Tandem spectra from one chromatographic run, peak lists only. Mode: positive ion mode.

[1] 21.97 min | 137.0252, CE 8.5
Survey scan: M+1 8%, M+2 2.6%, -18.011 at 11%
m/z	height
106.0029	0.03
109.0764	0.08
119.0156	0.14
120.9916	0.02
122.0715	0.10
137.0249	1.00

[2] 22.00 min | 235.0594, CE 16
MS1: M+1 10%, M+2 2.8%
m/z	height
125.0944	0.05
134.1127	0.07
138.0987	0.02
150.0984	0.10
159.0430	0.09
165.1439	0.01
217.0478	0.11
218.0798	0.02
219.0424	0.08
235.0577	1.00

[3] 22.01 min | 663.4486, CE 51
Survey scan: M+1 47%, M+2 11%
m/z	height
135.0096	0.04
136.0607	0.17
166.1337	0.04
168.1338	0.06
197.1262	0.05
251.0438	0.06
327.0764	0.36
383.1378	1.00
439.1997	0.96
495.2614	0.79

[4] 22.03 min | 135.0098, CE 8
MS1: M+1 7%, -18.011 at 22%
m/z	height
104.9981	0.13
107.0138	0.11
107.0866	0.03
108.0792	0.04
119.0116	0.04
120.0816	0.02
121.0836	0.04
135.0087	1.00

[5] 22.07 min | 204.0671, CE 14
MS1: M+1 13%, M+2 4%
m/z	height
103.0198	0.78
115.0203	0.11
131.0143	0.34
132.0156	0.14
133.0294	0.08
141.0358	0.18
158.0614	0.08
159.0450	1.00
185.1392	0.10
204.0675	0.45

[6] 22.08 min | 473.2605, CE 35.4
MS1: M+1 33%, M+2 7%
m/z	height
103.0759	0.52
113.0585	0.46
118.0864	0.58
127.0848	1.00
142.9362	0.63
143.0796	0.54
148.0828	0.47
263.2346	0.48
306.1222	0.60
419.9320	0.58

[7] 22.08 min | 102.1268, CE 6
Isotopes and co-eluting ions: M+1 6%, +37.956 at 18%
m/z	height
101.0717	0.05
102.0567	0.03
102.0708	0.04
102.1001	0.04
102.1268	1.00

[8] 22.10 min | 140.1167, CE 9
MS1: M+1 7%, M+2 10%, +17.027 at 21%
m/z	height
111.0424	0.01
111.0898	0.05
112.0841	0.11
113.0730	0.02
120.9510	0.01
121.0393	0.02
125.0942	0.05
140.1165	1.00

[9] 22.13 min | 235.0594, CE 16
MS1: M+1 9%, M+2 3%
m/z	height
134.1170	0.12
135.0096	0.06
138.9499	0.04
152.0632	0.02
159.0431	0.07
160.0950	0.08
189.1120	0.02
206.0968	0.03
217.0630	0.12
235.0588	1.00

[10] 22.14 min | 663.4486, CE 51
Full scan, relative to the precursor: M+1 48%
m/z	height
105.0692	0.06
115.0857	0.11
136.0596	0.13
157.0945	0.05
199.1164	0.05
251.0448	0.10
327.0759	0.52
383.1372	0.94
439.1987	1.00
495.2649	0.41

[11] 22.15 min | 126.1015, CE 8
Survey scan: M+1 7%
m/z	height
109.0380	0.03
124.0885	0.01
126.1014	1.00

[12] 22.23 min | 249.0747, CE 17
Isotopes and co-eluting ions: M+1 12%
m/z	height
107.0569	0.02
196.9645	0.21
223.9743	1.00
249.0733	0.15

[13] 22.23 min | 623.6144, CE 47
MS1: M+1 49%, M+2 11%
m/z	height
102.0672	0.93
103.0347	0.65
114.1024	0.79
119.0487	0.64
129.1366	0.66
155.0802	0.66
221.0203	1.00
233.1868	0.92
282.2753	0.77
385.1548	0.85

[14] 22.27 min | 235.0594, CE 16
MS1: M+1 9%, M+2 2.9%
m/z	height
102.0854	0.09
108.0424	0.06
114.0754	0.08
116.0717	0.04
132.0443	0.08
188.9971	0.04
190.0903	0.03
218.1465	0.05
220.1159	0.04
235.0581	1.00

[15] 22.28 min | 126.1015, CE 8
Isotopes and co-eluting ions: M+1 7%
m/z	height
111.0273	0.01
126.1017	1.00

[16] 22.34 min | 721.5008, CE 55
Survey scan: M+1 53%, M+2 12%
m/z	height
107.0851	0.76
129.1021	0.72
135.1145	0.88
155.0981	0.62
169.0987	1.00
202.1060	0.76
327.0770	0.94
495.2571	0.69
495.2786	0.65
551.3234	0.76

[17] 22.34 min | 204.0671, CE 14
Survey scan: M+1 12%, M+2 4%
m/z	height
103.0195	1.00
107.0600	0.08
131.0140	0.40
141.0352	0.12
147.0457	0.28
148.0411	0.13
159.0445	0.84
160.0492	0.12
186.0513	0.13
204.0683	0.47

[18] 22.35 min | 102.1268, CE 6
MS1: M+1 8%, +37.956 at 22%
m/z	height
101.0740	0.01
101.1084	0.01
102.0533	0.02
102.1266	1.00

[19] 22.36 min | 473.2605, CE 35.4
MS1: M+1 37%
m/z	height
100.0733	0.88
103.0548	0.87
135.0104	1.00
155.1184	0.87
164.0799	0.91
223.9747	0.87
250.0620	0.74
260.1414	0.90
357.1443	0.77
471.2039	0.73

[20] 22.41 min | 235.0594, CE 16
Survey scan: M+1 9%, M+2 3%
m/z	height
104.0773	0.02
149.0721	0.02
152.0804	0.03
152.1148	0.02
163.0563	0.07
165.1171	0.02
170.0035	0.03
201.0413	0.02
217.0475	0.03
235.0589	1.00

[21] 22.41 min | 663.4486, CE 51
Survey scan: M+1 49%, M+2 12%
m/z	height
109.0983	0.03
136.0605	0.09
202.1039	0.04
226.1352	0.04
327.0769	0.28
333.0821	0.05
383.1375	0.69
439.2003	1.00
495.2620	0.37
605.4062	0.03

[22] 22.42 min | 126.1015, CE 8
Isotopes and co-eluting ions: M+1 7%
m/z	height
108.0420	0.01
109.0763	0.02
126.1015	1.00

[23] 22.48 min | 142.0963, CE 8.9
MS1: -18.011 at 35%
m/z	height
106.1027	0.03
109.0363	0.01
111.0952	0.01
112.0927	0.06
113.0844	0.03
114.1089	0.05
124.0736	0.02
131.9596	0.01
142.0960	1.00

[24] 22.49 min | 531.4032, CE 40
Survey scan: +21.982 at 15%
m/z	height
104.1063	0.04
104.9991	1.00
115.0187	0.17
119.0841	0.09
121.0610	0.05
137.0705	0.03
161.1071	0.03
221.1876	0.03
238.1040	0.03
283.2599	0.05

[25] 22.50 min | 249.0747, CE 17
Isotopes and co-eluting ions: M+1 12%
m/z	height
106.0854	0.02
196.9633	0.15
223.9744	1.00
232.0723	0.02
249.0727	0.10

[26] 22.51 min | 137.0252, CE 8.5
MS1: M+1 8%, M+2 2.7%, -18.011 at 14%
m/z	height
108.0455	0.05
109.0731	0.03
110.0696	0.01
112.0830	0.01
119.0134	0.19
121.0376	0.01
121.0953	0.06
125.0941	0.02
137.0249	1.00

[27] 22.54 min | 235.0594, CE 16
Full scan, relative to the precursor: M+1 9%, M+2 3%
m/z	height
217.0472	0.05
235.0581	1.00

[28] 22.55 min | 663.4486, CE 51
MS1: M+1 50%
m/z	height
136.0600	0.17
143.0783	0.04
147.1096	0.05
161.1317	0.03
251.0447	0.11
307.1092	0.05
327.0745	0.36
383.1380	0.90
439.2013	1.00
495.2623	0.69

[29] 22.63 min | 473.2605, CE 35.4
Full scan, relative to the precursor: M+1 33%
m/z	height
103.0195	0.39
126.0768	0.64
143.0783	0.40
159.0622	0.62
216.1195	0.39
225.1936	0.70
233.1896	0.58
235.0617	0.36
250.0582	0.48
283.2578	1.00

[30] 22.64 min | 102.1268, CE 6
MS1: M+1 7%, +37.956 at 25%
m/z	height
101.0682	0.03
102.0532	0.03
102.1269	1.00

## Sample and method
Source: Homo sapiens
Acquired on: Agilent 6550 QTOF
Method: HILIC positive mode
Material: follicular fluid
This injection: sample source: Follicular fluid; fertility status: Control
Data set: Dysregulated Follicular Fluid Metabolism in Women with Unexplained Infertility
